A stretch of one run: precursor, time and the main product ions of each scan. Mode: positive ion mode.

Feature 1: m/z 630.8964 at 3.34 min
113.0588 22
133.0865 27
179.1313 14
182.0571 19
199.0950 18
239.1516 20
253.1427 19
287.1469 19
305.1586 25
307.1751 13
331.1688 23
340.1412 15
349.1905 15
360.2220 15
393.2011 23
394.2208 15
437.2381 42
438.2486 17
481.2638 16
525.2867 23
547.2787 15
565.2781 14
589.3349 15
619.8726 42
620.2922 15
620.3702 39
620.8717 16
621.3737 17
622.3443 58
622.8564 38
623.3401 20
628.3809 100
628.8832 68
629.0427 14
629.3720 36

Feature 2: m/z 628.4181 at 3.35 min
119.0466 14
133.0856 40
155.0724 11
177.1068 17
181.0490 11
217.1028 26
235.1700 11
245.1459 11
283.1624 12
287.1483 12
301.6795 11
305.1587 16
313.0947 15
340.2256 11
343.1078 11
365.1334 13
373.2350 11
437.2401 16
458.6571 13
477.2328 13
594.1373 14
611.3432 21
611.8554 18
619.8708 100
620.3632 49
620.4854 14
620.8779 12
621.2433 11
622.3459 44
622.8526 28
623.3495 16
623.8575 14
625.1245 13
626.2386 12
626.3540 21

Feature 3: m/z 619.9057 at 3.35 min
110.0726 40
133.0864 76
134.0862 35
155.0685 40
155.1180 41
166.0968 35
177.1089 37
184.0689 35
230.1482 40
231.1386 35
241.1004 38
243.1172 35
283.1685 43
342.0506 43
349.1997 71
365.1290 62
425.1201 49
483.2567 35
516.7363 35
531.3362 35
575.8554 46
597.3012 37
600.5514 37
601.0582 37
601.2794 41
606.2849 37
608.8234 38
611.3513 100
611.4114 33
611.8576 52
612.3447 38
613.6601 48
617.2208 95
618.3498 41

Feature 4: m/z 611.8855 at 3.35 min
133.0854 43
135.0895 12
148.0444 12
195.1192 18
266.1439 15
269.1395 12
270.1711 13
284.1577 12
309.1565 14
315.2267 12
321.1633 12
365.1362 25
368.2088 12
393.2083 14
394.2076 15
415.1889 12
437.2356 13
458.2399 13
464.2578 14
481.2637 35
495.8063 12
503.2491 17
503.2895 12
525.2805 19
553.2714 13
596.4997 12
600.3303 28
600.8339 66
601.3375 24
602.3465 19
602.8535 12
608.8466 71
609.3474 100
609.8502 28
610.3066 19
610.3489 24

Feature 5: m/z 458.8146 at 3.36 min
133.0844 83
136.0919 21
177.1129 76
188.1077 22
240.1536 28
243.1546 27
265.1678 31
287.1887 29
296.1900 33
298.1696 36
307.1742 23
317.7119 37
318.1987 22
353.2148 63
384.7844 23
406.2508 29
423.1651 22
428.8133 23
436.7752 28
441.8758 24
444.9235 22
450.2762 100
450.7787 88
453.8093 34
455.8300 22
457.2386 50

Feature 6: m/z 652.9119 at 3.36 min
133.0847 17
137.0631 15
142.0918 12
151.0984 15
156.0852 11
199.0959 16
210.1502 16
217.1026 16
221.1355 11
262.1662 12
282.1805 15
305.1581 23
309.1645 11
310.1747 11
327.2022 15
335.1861 14
337.1079 58
347.1363 11
349.1830 18
349.2509 12
393.2096 13
437.2375 19
481.2631 20
523.2549 11
525.2836 13
563.6216 11
622.3447 12
630.3265 14
641.8807 67
642.3802 30
642.8977 14
644.3561 25
644.8618 38
650.3963 79
650.8972 100
651.3924 42

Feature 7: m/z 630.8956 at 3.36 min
133.0850 49
135.0895 13
177.1120 17
195.1067 9
217.1037 12
243.1232 14
283.1717 13
287.1500 16
299.0952 9
305.1545 26
349.1803 17
350.1870 9
365.1392 13
371.1690 11
393.2116 15
437.2353 30
438.2444 12
529.2693 10
598.3561 9
611.3492 32
611.8639 16
612.3510 13
619.8711 71
620.3702 45
620.8771 17
622.3470 65
622.8516 38
623.3498 22
623.8403 11
627.4381 11
628.3839 100
628.8829 73
629.3851 62

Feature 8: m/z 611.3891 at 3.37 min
91.0453 22
103.0767 20
111.0440 22
133.0850 60
138.0822 23
151.0935 20
155.0698 22
199.0911 23
239.1478 27
272.1617 20
283.1764 30
294.1713 20
295.1156 27
299.1461 24
335.0963 19
339.1497 23
360.1994 19
375.2058 23
419.2336 22
437.2436 24
453.2571 20
483.6677 19
492.2815 42
536.3203 25
536.8200 28
555.2326 20
593.8224 22
600.3248 23
600.8395 64
601.3401 33
608.3109 41
608.5272 23
608.6861 28
608.8456 100
609.3583 58
609.8483 25

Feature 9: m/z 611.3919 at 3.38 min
101.0701 21
125.0647 24
127.0713 23
133.0851 100
175.0953 21
177.1129 64
181.0509 25
186.0841 22
195.1206 32
221.1391 21
222.1568 21
239.1486 30
241.1530 23
283.0836 22
294.1748 23
331.1720 26
365.1386 26
404.2354 21
415.2535 29
504.3096 22
513.8032 21
530.2006 23
550.2083 24
558.3264 23
589.3482 36
599.8309 25
600.3312 44
600.8356 59
602.3351 23
602.8547 27
603.5470 22
605.4023 27
608.1890 23
608.3174 34
608.8535 57
609.3481 69

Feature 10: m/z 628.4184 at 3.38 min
95.0465 12
121.0646 11
133.0853 39
243.1250 17
261.1310 14
273.1171 13
287.1509 12
305.1551 26
315.1653 12
331.1692 14
340.7283 11
349.1855 16
362.1266 11
365.1354 11
375.2022 10
389.1649 10
393.2092 53
437.2370 24
459.2792 11
473.2368 11
481.2639 16
547.2758 17
567.8542 12
611.3609 29
619.8671 100
620.3710 31
620.8742 17
622.3466 49
622.8441 38
623.3423 14
625.5574 11
625.9354 12
626.4207 11

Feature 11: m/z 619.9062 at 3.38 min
115.0546 44
125.0623 37
133.0855 100
177.1097 61
195.1249 64
239.1529 47
243.1287 58
252.0327 36
267.1017 36
281.1396 47
318.7098 41
335.1875 47
349.1823 69
351.2528 36
371.2090 41
375.2005 36
383.1951 41
425.7396 37
433.2425 41
455.2617 39
507.2805 63
525.2817 58
547.2723 44
556.6674 41
558.8460 39
574.2062 37
578.5449 44
598.8769 39
599.3928 42
600.2156 44
611.3533 100
611.8621 91
611.9232 47
612.3481 98
616.4117 66
618.2010 51

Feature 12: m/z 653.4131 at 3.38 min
111.0444 26
133.0855 49
168.0646 14
199.0995 12
240.1507 13
305.1530 21
309.1757 14
337.1083 29
338.1119 13
349.1842 23
367.2122 12
393.2112 22
437.2381 42
464.7063 14
481.2561 15
525.2831 32
549.2993 15
584.2784 14
609.3193 16
613.3354 16
633.3720 21
633.8760 17
641.8815 23
642.3835 31
644.3567 47
644.8620 42
644.9391 13
645.3538 13
646.3641 13
649.5622 12
650.3955 100
650.9013 64
651.3989 52
651.8917 31

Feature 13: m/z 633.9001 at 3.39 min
133.0849 12
135.0826 8
177.1103 15
212.0916 8
217.1041 11
261.1352 9
284.1009 7
306.1647 8
315.0786 10
321.0816 7
323.1583 7
327.2060 9
337.1122 8
350.1801 9
371.1678 12
375.2005 8
379.1997 8
426.2484 8
437.2393 19
470.1547 7
481.2620 11
481.7460 8
495.1472 8
525.2883 12
558.8178 8
622.3451 23
622.8509 15
623.3475 20
623.8568 14
626.2836 8
630.3353 25
630.6297 8
630.8573 100
631.3603 52
631.8669 39
632.3616 29

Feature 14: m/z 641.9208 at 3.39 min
97.0279 67
133.0861 90
140.0752 64
177.1122 59
263.0233 54
263.0588 54
275.1151 56
276.1615 74
306.6693 64
317.2385 59
323.2012 56
335.1802 77
340.1437 54
355.1537 59
368.0984 56
371.1984 56
385.1995 69
397.3338 59
401.1912 54
416.1093 56
457.2874 56
481.2574 72
494.2672 59
569.3049 64
606.2413 69
618.3086 59
619.9263 59
633.8744 100
634.3851 92
638.3702 56
639.2706 90
639.3300 97
639.5983 56
639.6636 56
639.8570 72
640.3243 77

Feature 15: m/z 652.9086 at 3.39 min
91.0424 8
133.0845 33
155.0740 11
177.1122 11
195.1237 17
257.0793 8
261.1327 8
283.1808 10
327.1990 9
337.1042 39
337.1505 9
349.1786 19
353.1894 7
375.2032 9
393.2076 14
435.2187 7
437.2282 10
444.1818 7
481.2544 14
569.3033 7
633.3765 26
641.8828 50
642.3874 17
642.8854 10
643.3983 10
644.3623 58
644.8598 18
645.3602 12
648.3265 8
650.2161 10
650.3980 100
650.8976 65
651.3949 37

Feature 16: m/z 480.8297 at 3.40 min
102.0700 20
133.0854 100
156.0816 30
177.1091 40
180.0800 19
210.1155 19
221.1395 28
254.1495 22
265.1633 23
276.1714 19
287.1316 18
295.6954 25
305.1575 24
318.2005 30
402.7458 17
436.3268 17
437.2314 22
441.5417 19
458.7905 40
464.1365 20
467.5350 19
470.7993 17
472.2859 74
472.7902 41
473.3023 17
473.7990 30
474.7980 18
478.4918 18
479.2213 22
479.2562 47

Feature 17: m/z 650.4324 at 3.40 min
111.0405 17
133.0857 57
134.0858 17
177.1124 43
188.1128 12
199.0966 20
243.1249 22
261.1323 28
305.1585 22
310.1819 12
337.1055 31
338.1060 16
349.1804 39
365.1276 14
375.2020 17
393.2060 12
395.2244 16
419.2258 13
437.2382 18
481.2572 14
505.2563 16
521.2614 17
525.2886 22
540.2506 15
624.6577 12
630.8218 18
633.3661 18
635.3266 12
641.8802 100
642.3837 75
642.8939 24
644.3602 78
644.8585 38
645.3619 23
647.1879 14

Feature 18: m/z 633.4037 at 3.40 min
111.0426 33
117.0907 22
133.0849 41
134.0893 21
137.0627 35
158.0887 18
191.0693 15
196.1301 24
217.1077 15
239.1523 26
243.1218 19
283.1734 34
305.1576 19
373.1221 14
376.0097 18
393.2112 24
399.0279 15
399.6834 15
430.2516 17
481.2661 17
492.2912 19
525.2861 14
536.8115 16
589.3358 20
622.3454 35
622.4138 15
622.8492 21
623.3379 14
625.1050 14
630.2703 29
630.3298 27
630.8558 89
631.0342 24
631.2804 16
631.3633 100
631.8649 33

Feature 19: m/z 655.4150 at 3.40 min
133.0852 22
137.0609 6
199.0962 8
217.1073 9
221.1120 6
228.1620 5
239.1535 5
261.1288 7
287.1499 7
393.2090 11
463.2589 6
479.2358 6
481.2639 9
525.2894 7
566.8882 5
569.1152 6
642.8869 5
643.3793 7
644.3622 26
644.8644 30
645.3602 7
651.1441 7
651.7175 5
652.3444 20
652.5489 7
652.8732 100
653.2121 7
653.3750 88
653.8774 61

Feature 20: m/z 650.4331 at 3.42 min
131.0812 18
133.0861 57
177.1103 23
199.0982 19
217.1053 28
305.1573 26
306.1671 33
321.1316 19
323.1572 24
337.1028 73
338.1118 30
349.1781 22
393.2099 21
419.2422 19
437.2371 32
439.2458 18
459.2368 18
463.2590 21
481.2617 20
565.2753 19
575.7128 19
614.3454 21
633.3561 24
641.8826 100
642.3883 73
642.8855 45
644.3605 28
644.8694 44
645.3638 41
645.8636 18
647.3298 18
648.8808 33

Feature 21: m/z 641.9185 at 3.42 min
133.0858 41
156.0704 32
195.1249 31
205.0857 31
221.1387 60
246.1900 34
283.0765 46
303.0523 32
313.0928 38
314.0910 31
323.1441 31
332.1298 37
333.0980 38
342.0913 32
353.1484 31
366.1443 32
370.1497 32
404.2475 34
419.1648 31
437.2409 37
438.2435 49
526.8094 34
544.4131 34
549.0804 35
569.8080 31
590.7940 31
607.2895 34
622.3346 38
623.5999 31
633.3730 84
633.8690 100
634.3657 49
638.3672 32
639.0255 34
639.7493 34
640.3209 53

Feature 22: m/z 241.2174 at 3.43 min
91.0557 37
95.0853 35
105.0310 48
107.0842 34
109.1030 31
123.1146 40
127.0758 32
144.0872 38
155.1115 38
163.0719 40
166.1225 35
173.0557 31
183.1496 55
193.1001 32
194.0936 40
201.1145 69
204.1415 31
205.0885 34
205.1625 34
207.1423 58
209.1550 80
216.1558 32
219.0622 35
219.0975 32
220.0933 32
222.1154 42
223.1311 34
225.0764 34
225.1501 55
233.0834 35
233.1532 34
237.0582 32
237.1011 42
239.0728 31
239.0856 45
239.1276 100

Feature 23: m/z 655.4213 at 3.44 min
109.0239 18
111.0405 18
114.1055 19
131.0714 26
133.0858 64
155.0669 20
177.1083 35
210.1488 24
283.1747 34
331.1757 26
343.1070 22
349.1804 30
371.3019 18
375.2006 21
391.1810 22
415.2513 20
437.2370 18
447.8264 21
450.0674 18
456.0469 18
477.2315 24
481.2612 18
558.3293 20
571.8553 17
574.7543 18
580.3300 20
601.3171 18
634.3923 18
644.8597 42
651.9075 26
652.3445 53
652.5675 19
652.8697 73
653.3692 100
653.4974 20
653.8730 54

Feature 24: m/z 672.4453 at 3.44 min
89.0596 19
111.0405 19
133.0877 45
135.0740 21
155.0664 23
177.1128 47
181.0482 99
181.0872 25
199.0990 29
215.1806 20
239.1521 20
261.1317 34
305.1577 33
325.0935 20
331.1550 34
343.1009 71
349.1828 23
371.1143 19
393.2099 36
419.2299 24
437.2393 50
481.2635 24
525.2874 32
566.2758 23
609.3056 21
655.2040 19
655.2579 23
656.8832 27
663.8928 100
664.3944 50
664.8991 38
666.3712 86
666.8702 46
667.3802 23
667.8805 36
669.4651 25

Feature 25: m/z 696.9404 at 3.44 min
125.0601 7
133.0845 51
137.0562 14
151.1034 7
196.1260 8
221.1402 8
245.1585 8
261.1290 11
265.1655 8
281.1463 8
320.1632 7
331.1786 11
343.0996 7
351.2008 8
371.2292 7
385.2294 7
393.2063 15
412.1888 8
437.2383 15
507.2816 12
567.8307 13
588.7612 9
609.3120 9
617.3105 8
685.9036 12
686.4194 15
686.9274 12
688.3884 17
688.9041 8
689.3925 7
693.2111 7
693.3885 9
694.4196 100
694.6559 8
694.9254 46
695.4277 30

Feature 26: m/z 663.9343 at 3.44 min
89.0600 30
131.0623 24
133.0866 100
139.0418 21
155.0690 52
177.1112 41
183.1505 27
187.1488 22
208.1062 29
209.0876 22
221.1416 21
239.1535 31
251.0552 22
322.1920 29
327.1953 24
337.1095 21
349.1853 21
351.2120 41
405.1954 23
410.2496 22
415.2136 23
437.2495 23
438.2419 23
446.2332 23
481.2705 21
495.2712 22
580.3397 22
620.3621 24
642.3870 26
652.3472 21
655.3830 40
655.8857 78
656.8987 39
659.2306 29
661.6984 22

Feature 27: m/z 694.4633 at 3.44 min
113.0630 30
133.0859 100
155.0718 32
159.1003 32
177.1081 48
235.1611 30
239.1505 39
262.1471 33
270.1028 32
277.1218 32
305.1640 46
307.1268 39
349.1865 99
350.1844 43
351.1775 54
437.2423 46
456.9814 37
481.2583 37
525.2851 37
532.7675 32
571.6603 30
573.4253 30
613.3479 30
640.3428 30
644.8686 32
664.3861 33
666.8712 39
685.9029 53
686.4219 98
687.4070 38
688.3832 72
688.8834 42
689.3699 37
690.8504 49
691.3839 32
692.3973 54

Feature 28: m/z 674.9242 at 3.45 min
95.0504 11
111.0433 8
133.0856 30
137.0562 6
151.0397 7
177.1128 13
181.0496 32
199.0576 9
283.1740 9
305.1569 10
313.0891 30
314.0937 7
325.0908 8
331.1586 8
343.1008 18
349.1819 13
353.2194 7
365.1369 18
393.2080 11
437.2360 15
463.2540 9
481.2609 7
569.3202 7
580.3288 8
655.3794 8
655.8760 7
663.9007 34
664.3977 15
664.8834 8
666.3737 19
666.8733 16
671.3873 7
672.4083 100
672.9122 85
673.2485 8
673.4126 49

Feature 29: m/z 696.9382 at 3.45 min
92.0507 12
129.1054 12
133.0864 58
157.0854 12
177.1117 33
181.0444 12
243.1207 14
269.1411 12
298.1815 12
313.0809 12
327.1877 16
329.1617 12
337.1060 18
349.1816 17
393.2063 15
394.2351 12
404.2355 12
437.2341 26
448.2724 12
481.2600 17
525.2808 14
646.3841 11
653.2310 12
656.1611 12
685.9140 64
686.4172 19
686.9127 17
688.3836 22
688.8892 35
689.3933 20
694.4194 100
694.9229 85
695.4270 77

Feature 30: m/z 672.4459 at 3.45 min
133.0868 51
137.0562 35
151.0379 78
153.0550 24
157.0904 26
181.0505 79
183.0590 26
199.0627 41
199.0984 40
246.1574 24
261.1254 36
295.0758 26
313.0898 89
314.0963 35
331.1487 50
343.1044 66
349.1834 46
373.1815 34
375.1912 31
419.2249 32
429.1143 25
437.2310 36
481.2597 60
525.2870 40
569.3020 26
569.3477 29
655.3803 29
663.8916 100
664.3951 83
665.3967 39
666.3776 89
666.8687 37
668.3944 30
670.3182 27
670.4615 34
670.7867 27

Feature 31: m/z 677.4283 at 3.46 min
133.0855 19
151.0380 30
169.0496 10
175.0992 13
177.1133 10
181.0490 10
217.1061 14
261.1343 10
287.1522 9
313.0894 14
314.0908 22
327.2000 9
337.1049 17
343.1035 9
349.1855 14
363.1754 9
365.1348 29
365.1915 11
366.1450 11
393.2095 14
437.2351 15
438.2352 9
481.2625 9
525.2874 18
526.2950 9
655.3904 11
666.3697 25
666.8784 17
668.3944 24
669.3428 9
673.3563 9
673.4152 11
674.3617 32
674.8844 88
675.3876 100
675.8870 41

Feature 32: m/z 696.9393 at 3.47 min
91.0482 4
95.0485 5
133.0864 17
181.0461 4
243.1265 4
261.1281 5
305.1612 5
327.1414 5
349.1813 4
373.1720 5
375.1960 4
393.2112 9
415.1905 4
415.2582 5
437.2362 11
438.2433 5
461.2329 4
481.2637 8
521.2570 4
525.2787 8
547.2668 5
620.5652 4
622.6719 5
635.1815 4
677.8997 7
685.9072 27
686.4100 24
686.9185 7
688.3812 17
688.8851 11
689.3928 8
691.8911 5
694.4215 100
694.8156 6
694.9232 57
695.4238 35

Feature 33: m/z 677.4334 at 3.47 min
109.0260 19
111.0447 31
133.0840 22
137.0592 26
151.0381 64
152.0443 23
169.0496 79
175.0770 15
177.1114 17
181.0474 47
195.1233 14
250.1457 13
265.1563 15
295.0759 17
313.0909 100
327.1558 15
337.1031 24
343.0960 14
345.1695 24
348.1820 15
363.1738 16
365.1346 76
366.1405 31
367.1408 17
376.2296 14
393.2113 19
633.8694 21
666.3668 17
666.8707 18
674.2412 16
674.3652 16
674.8826 49
674.9693 15
675.2707 23
675.3830 57
675.8898 30

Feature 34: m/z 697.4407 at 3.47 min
93.0702 15
111.0406 13
111.0825 10
113.0602 17
133.0862 27
175.0975 15
177.1115 11
189.0876 13
199.0933 21
243.1199 16
283.1753 12
287.1486 10
305.1579 15
325.0698 10
337.1034 23
349.1837 18
375.1969 13
393.2130 22
437.2329 23
481.2664 31
525.2822 21
569.3147 12
655.2398 10
655.3671 13
685.9128 40
686.4088 43
686.9096 25
688.3834 30
688.8916 29
689.3940 12
694.4222 100
694.9230 82
695.4290 69
695.9138 28

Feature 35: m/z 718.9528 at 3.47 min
133.0863 29
134.0925 14
140.0493 10
157.0930 10
177.1137 15
181.0507 51
184.0772 10
191.0776 10
201.1134 11
239.1482 12
287.1369 11
305.1569 17
325.0944 10
343.1017 21
369.2133 10
393.2047 10
395.2206 12
420.2279 11
437.2404 18
459.2880 12
481.2591 13
503.2570 10
525.2796 12
673.2455 17
684.2311 14
705.2548 10
707.9200 29
708.4345 18
710.3956 17
710.8903 22
711.3884 10
715.8433 12
716.3489 10
716.4351 100
716.9373 57
717.4406 43

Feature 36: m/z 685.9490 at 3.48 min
99.0417 33
103.0788 31
113.0609 31
133.0859 100
147.0376 32
220.1464 31
241.1099 31
285.1945 35
295.1476 35
296.1629 33
305.1512 50
313.0915 53
333.1778 31
337.1926 38
343.0986 43
353.2493 35
370.1957 38
393.2299 39
405.1875 47
437.2452 43
453.3549 32
481.1374 32
507.3568 31
521.2389 31
525.2879 40
529.0844 35
530.1734 32
574.9165 32
629.3176 31
644.8813 38
654.6852 36
666.2939 42
677.9047 50
682.4537 40
682.9524 35
683.2084 43

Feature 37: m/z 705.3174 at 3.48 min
105.0685 8
133.0833 12
147.1003 8
151.0765 9
177.1076 10
181.0486 100
185.0604 7
185.1253 7
194.9944 8
244.1324 7
252.1275 8
259.1108 7
274.0544 7
291.1242 8
303.1181 8
304.7020 8
309.1638 8
325.0963 7
331.1595 8
342.1568 7
343.1016 43
361.1588 10
365.1401 10
366.1413 11
386.1431 7
397.2349 7
491.3212 8
557.6155 8
567.3477 7
602.0292 8
620.3721 7
632.9837 8
696.3698 8
697.3832 7
699.4039 10
700.4205 10

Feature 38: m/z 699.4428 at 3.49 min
133.0861 19
135.0734 9
177.1113 8
181.0495 15
227.1361 6
237.1408 6
259.1203 6
261.1291 7
337.1304 6
349.1827 7
360.2223 6
394.2171 10
471.8999 6
481.2643 10
482.2604 7
507.1954 6
526.2816 7
569.3149 7
603.3077 7
647.3700 6
658.3782 7
685.3129 6
688.3970 19
688.8809 13
689.3911 15
689.9008 7
695.3371 6
695.4229 9
695.9753 10
696.3757 22
696.6378 6
696.9005 100
697.2433 24
697.4005 67
697.9073 51

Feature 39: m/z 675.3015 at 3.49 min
133.0651 9
133.0840 18
140.0455 13
141.0581 10
151.0384 100
152.0444 11
159.0751 9
169.0475 27
177.1112 9
178.1164 9
181.0503 38
182.1053 10
192.1095 11
195.1209 9
196.1593 8
199.0631 24
239.1515 9
243.1547 8
295.1235 11
313.0907 60
314.0960 28
316.6864 8
325.0912 13
327.1584 19
327.2013 8
328.1601 12
332.1587 11
338.1972 8
343.1006 23
345.1717 12
365.1409 11
371.2314 8
388.2359 8
394.2013 11
467.2298 8
503.3018 10

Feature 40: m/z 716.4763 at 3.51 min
99.0476 15
125.0623 14
133.0857 49
134.0879 26
177.1128 20
181.0481 60
199.0631 14
221.1385 21
233.0812 19
258.1418 14
261.1344 22
265.1621 18
284.1880 15
288.1532 20
305.1561 14
305.1913 14
328.2244 14
343.1005 21
394.2012 15
437.2422 23
452.0940 17
477.2356 19
481.2635 18
525.2826 16
622.3540 14
652.9258 14
653.3559 19
677.4297 15
707.9233 100
708.4218 19
710.8984 23
713.9127 17
714.4898 31
714.8431 22

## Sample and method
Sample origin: Homo sapiens
Mass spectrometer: maXis
Material: skin swab
Dataset: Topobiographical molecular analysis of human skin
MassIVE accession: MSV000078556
